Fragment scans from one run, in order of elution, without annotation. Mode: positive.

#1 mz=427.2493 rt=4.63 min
427.247;100
335.179;28
335.126;16
149.021;13
271.206;11
232.997;9
214.988;8
231.005;7
217.008;5
198.988;5
279.113;5
88.112;4
223.049;4
247.011;4
279.098;3
159.079;3
363.143;3
179.004;3
171.015;3
197.006;3
248.997;2
228.989;2

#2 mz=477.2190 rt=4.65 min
417.158;100
335.176;29
361.095;23
473.219;19
279.113;14
271.204;9
305.033;9
223.051;8
215.141;7
477.214;4
165.030;3
147.116;2
147.020;2

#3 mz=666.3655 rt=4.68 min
666.364;100
621.307;80
643.289;55
509.182;7
565.244;5
623.314;3

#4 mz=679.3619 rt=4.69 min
679.359;100
338.341;27
59.063;13
675.672;9
621.304;8
673.523;7
666.364;5
321.313;3
675.527;2
303.303;2
184.073;1
643.284;1
509.182;1
565.245;1

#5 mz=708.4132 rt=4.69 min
708.412;100
679.360;52
88.114;19
338.341;4
675.672;3
621.306;2
673.522;2
666.365;1

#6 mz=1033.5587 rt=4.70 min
708.409;100
1033.562;37
679.358;28
643.287;27
413.263;20
844.597;13
844.539;5
826.588;4
184.072;3
785.461;2

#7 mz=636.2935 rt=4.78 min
509.184;100
453.121;22
223.051;19
569.239;14
397.055;5
279.113;4
241.061;3
297.123;2
513.175;2
621.308;2

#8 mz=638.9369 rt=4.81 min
622.309;100
621.306;53
509.182;39
510.186;39
566.248;38
565.246;22
453.121;12
454.125;10
335.176;9
279.114;8
223.051;8
336.180;7
271.205;5
280.117;4
623.938;4
272.208;4
620.320;2
397.058;2
224.054;2
215.142;2

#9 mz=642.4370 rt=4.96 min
621.309;100
509.184;30
565.246;18
625.405;16
453.121;8
642.436;7
223.052;5
279.114;5
335.176;4
625.321;4
271.204;3
569.240;2
433.154;2
397.060;2

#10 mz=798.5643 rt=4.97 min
780.551;100
798.562;92
184.073;24
758.567;5
621.308;3

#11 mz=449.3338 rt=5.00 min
59.063;100
149.023;94
436.339;70
391.285;57
449.338;21
419.316;21
167.032;20
191.069;12
279.158;11
209.078;10
293.174;4
275.160;3
359.184;3

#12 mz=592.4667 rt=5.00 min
592.467;100
391.284;43
436.344;36
149.023;20
449.332;16
419.316;15
209.079;7
449.360;5
167.036;5
279.159;5
184.072;4
104.106;3
478.326;3
342.181;3
191.066;2
275.170;2
557.496;2
419.354;2
402.239;2
575.496;1
279.184;1
479.344;1

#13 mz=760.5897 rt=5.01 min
592.467;100
184.073;56
742.572;42
436.340;18
391.282;17
449.337;14
419.314;7
743.538;3
185.078;3
279.159;3
140.118;2
140.068;2

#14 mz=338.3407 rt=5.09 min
149.023;100
279.093;94
195.054;43
177.045;32
195.016;29
237.070;27
219.054;26
219.070;26
177.009;25
219.087;20
237.098;19
195.064;17
88.126;9
83.083;9
121.035;8
135.112;3
101.116;2

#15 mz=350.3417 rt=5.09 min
279.090;100
350.345;95
338.340;64
149.024;56
219.056;43
195.016;40
321.275;38
195.054;17
177.042;14
237.063;10
205.086;6
69.074;5
219.087;5
237.031;3
191.070;3
177.060;3

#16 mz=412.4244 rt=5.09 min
279.093;100
350.344;70
219.053;60
149.022;54
59.061;50
195.018;44
338.337;41
195.053;27
237.096;24
177.037;22
219.089;16
237.064;15
279.223;14
220.110;13
321.279;11
310.243;7
124.999;5
171.033;3

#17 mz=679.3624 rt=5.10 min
679.358;100
458.418;98
59.063;59
325.310;18
174.147;17
350.341;16
279.090;9
338.338;8
156.137;6
464.381;6
219.056;4
219.091;4
149.019;4
321.278;3
440.404;2
458.344;2

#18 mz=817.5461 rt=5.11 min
784.579;100
782.562;73
802.586;58
184.073;56
679.361;44
764.551;43
817.548;40
717.552;32
458.418;23
688.392;14
219.172;10
802.542;8
744.466;8
800.516;5
632.334;5
163.112;4
464.381;4
179.105;3
526.293;3
576.259;3
185.077;3
325.311;3

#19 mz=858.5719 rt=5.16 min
675.541;100
858.573;68
184.073;31
59.062;3

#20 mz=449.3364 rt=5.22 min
59.063;100
413.264;74
149.023;52
436.341;23
391.282;20
353.357;12
167.033;9
301.142;7
449.334;7
279.155;5
413.227;4
191.072;4
417.152;4

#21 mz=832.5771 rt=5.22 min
824.573;100
806.565;31
765.499;19
641.505;15
832.579;10
184.073;10
758.561;6
413.264;3
698.529;2

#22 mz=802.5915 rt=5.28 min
784.581;100
802.592;57
184.073;18

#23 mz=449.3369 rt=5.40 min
413.264;100
59.063;80
352.356;48
449.333;19
447.344;10
149.023;5
301.139;4

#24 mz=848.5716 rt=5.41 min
723.537;100
848.570;66
664.462;37
540.472;29
789.496;10
665.507;7

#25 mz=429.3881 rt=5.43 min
366.371;100
340.357;93
165.091;28
350.340;18
349.347;16
331.335;9
163.111;6
191.106;5
135.116;4
205.122;3
175.110;3
149.131;3
149.094;3
177.090;3
282.281;3
137.096;2
340.238;2
57.072;2
201.128;2

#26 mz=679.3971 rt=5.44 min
621.344;100
184.073;61
429.373;30
366.370;18
340.354;15
59.063;7
415.175;6
350.342;5
185.076;5
492.400;5
349.344;4
429.316;3
492.603;3
492.446;3
125.000;2
225.067;2

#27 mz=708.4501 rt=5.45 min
698.496;100
621.343;24
653.438;22
678.504;13
679.368;11
679.508;10
678.553;6
184.072;5
515.459;4
366.369;4
639.454;4
429.371;3
119.085;3
340.357;3
679.572;2
385.291;2

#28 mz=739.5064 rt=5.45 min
698.495;100
653.437;26
739.508;24
621.345;21
678.502;18
708.431;14
708.564;8
679.503;8
679.396;7
429.370;7
639.453;6
678.553;6
679.357;5
184.072;4
366.370;3
515.460;3
680.440;3
385.297;3
696.290;2
503.275;2
519.368;2

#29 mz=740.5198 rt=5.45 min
698.496;100
621.344;27
653.438;21
678.514;18
679.389;15
680.432;10
708.450;10
708.570;9
678.558;6
679.503;6
639.453;5
366.375;5
708.386;4
429.370;4
88.114;3
708.410;3
184.072;3
679.356;3
340.358;3
533.347;2
162.955;2
679.544;2

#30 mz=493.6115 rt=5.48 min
461.397;100
429.369;40
430.375;32
177.090;14
448.348;9
401.376;9
165.090;7
411.364;5
149.096;5
383.366;4
387.360;4
191.141;4
137.097;4
359.286;4
191.103;3
102.128;3
385.343;3
373.309;3
433.401;3
179.106;3
150.029;3
419.381;3

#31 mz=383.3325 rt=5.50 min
383.330;100
366.375;74
366.389;20
123.117;17
71.087;13
55.056;12
57.071;6
128.113;6
111.114;5

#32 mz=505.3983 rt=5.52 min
469.364;100
431.350;21
59.063;20
489.400;16
505.399;6
453.394;3

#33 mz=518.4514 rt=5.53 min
469.366;100
489.405;25
431.346;19
505.435;9
505.402;8
88.111;4
453.343;3
383.344;3
505.353;3
366.375;2
431.386;2

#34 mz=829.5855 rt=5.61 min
829.582;100
811.601;14
219.174;10
801.550;8
184.073;3
784.523;1
826.923;1

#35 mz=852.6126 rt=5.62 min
850.589;100
829.582;76
852.604;53
834.596;32
832.584;23
791.515;17
184.072;15
811.602;12
667.524;11
793.525;2

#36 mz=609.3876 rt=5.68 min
551.328;100
439.201;71
495.264;49
383.140;36
59.062;20
609.382;19
327.078;13
568.358;10
495.305;2

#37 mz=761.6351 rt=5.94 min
756.552;100
703.573;69
184.073;49
725.553;2

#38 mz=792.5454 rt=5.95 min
780.552;100
184.073;62
792.553;56

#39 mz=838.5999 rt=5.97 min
780.552;100
830.567;90
838.609;26
184.073;25
806.566;20
820.620;5

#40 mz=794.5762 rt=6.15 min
794.568;100
783.571;37
184.073;30
185.076;2
782.565;1

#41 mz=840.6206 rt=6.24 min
828.550;100
782.567;31
806.567;28
769.475;21
645.483;20
840.621;8
184.072;8
623.503;2

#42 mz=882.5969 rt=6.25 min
828.549;100
782.567;64
605.548;32
806.567;23
769.476;20
882.602;16
645.483;14
840.625;13
184.072;12
865.583;3
822.632;3
623.503;2

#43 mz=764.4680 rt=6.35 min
579.532;100
623.500;51
184.072;12
751.558;3

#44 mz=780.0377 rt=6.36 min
579.533;100
759.569;55
184.073;41
758.566;36
760.572;27
768.573;15
721.474;13
597.484;10
751.545;5
185.075;4
761.578;3
575.500;3

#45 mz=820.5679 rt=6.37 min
780.548;100
820.580;35
783.569;34
759.570;33
184.072;27
782.565;24
758.566;23
784.573;17
760.571;16
721.474;14
597.483;9
579.532;7
768.566;2
575.500;2

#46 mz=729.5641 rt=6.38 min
718.590;100
184.073;90
720.551;69
185.076;4

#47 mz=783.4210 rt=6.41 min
184.073;100
185.076;21
781.063;7
125.000;3

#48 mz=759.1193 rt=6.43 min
184.073;100
185.075;21
125.000;12
757.143;10
184.960;7
756.139;5
86.098;5
496.339;4
184.864;3
184.851;3
756.554;2

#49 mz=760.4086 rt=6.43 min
184.073;100
185.076;36
186.078;15
758.140;7
125.000;3

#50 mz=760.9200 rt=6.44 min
184.073;100
185.076;39
186.078;18
758.139;6
125.000;3

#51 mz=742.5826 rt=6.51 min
575.502;100
716.522;75
601.516;59
184.072;23

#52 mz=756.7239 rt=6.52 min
742.555;100
601.515;83
184.073;55
575.502;45
716.525;41

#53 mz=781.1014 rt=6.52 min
756.552;100
184.073;56
742.554;41
759.571;36
758.565;30
601.515;28
760.572;20
575.501;18
716.525;13
722.478;13
598.486;10
721.475;8
597.485;8
185.076;4
146.981;3
757.548;2
576.503;2
761.576;2

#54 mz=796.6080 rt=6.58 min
184.073;100
785.585;59
185.076;6
580.535;2

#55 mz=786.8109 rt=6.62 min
184.073;100
185.076;36
186.078;15
784.070;8
746.566;6
125.000;2

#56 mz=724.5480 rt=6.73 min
361.274;100
718.577;64
364.261;52
583.507;31
184.073;10
484.281;8
279.268;4
203.178;4
266.283;4
706.516;3
269.226;3

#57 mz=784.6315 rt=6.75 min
184.072;100
782.069;22
184.959;7
185.066;7
125.000;6
774.579;5
185.166;4
184.862;4
496.336;4
184.850;3
86.098;3
601.515;2
522.351;2

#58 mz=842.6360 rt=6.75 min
784.583;100
184.073;38
842.632;16

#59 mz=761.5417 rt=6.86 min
184.073;100
185.075;27
759.148;12
125.000;4
184.960;4

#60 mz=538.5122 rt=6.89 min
520.506;100
264.269;44
282.272;15
264.291;5
236.236;5
149.045;4
252.267;4
520.540;4
137.134;3
299.049;2

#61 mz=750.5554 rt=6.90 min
744.588;100
361.273;37
184.073;25
390.276;22
609.522;18
387.289;9
484.281;3
364.260;3

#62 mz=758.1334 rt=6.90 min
184.073;100
750.541;32
361.273;7
744.586;7
609.523;4
390.277;4
185.075;2
756.151;2

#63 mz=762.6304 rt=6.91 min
184.073;100
185.076;32
758.569;16
186.078;13
760.146;7
125.000;2

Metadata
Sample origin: Homo sapiens
Material: plasma
Study: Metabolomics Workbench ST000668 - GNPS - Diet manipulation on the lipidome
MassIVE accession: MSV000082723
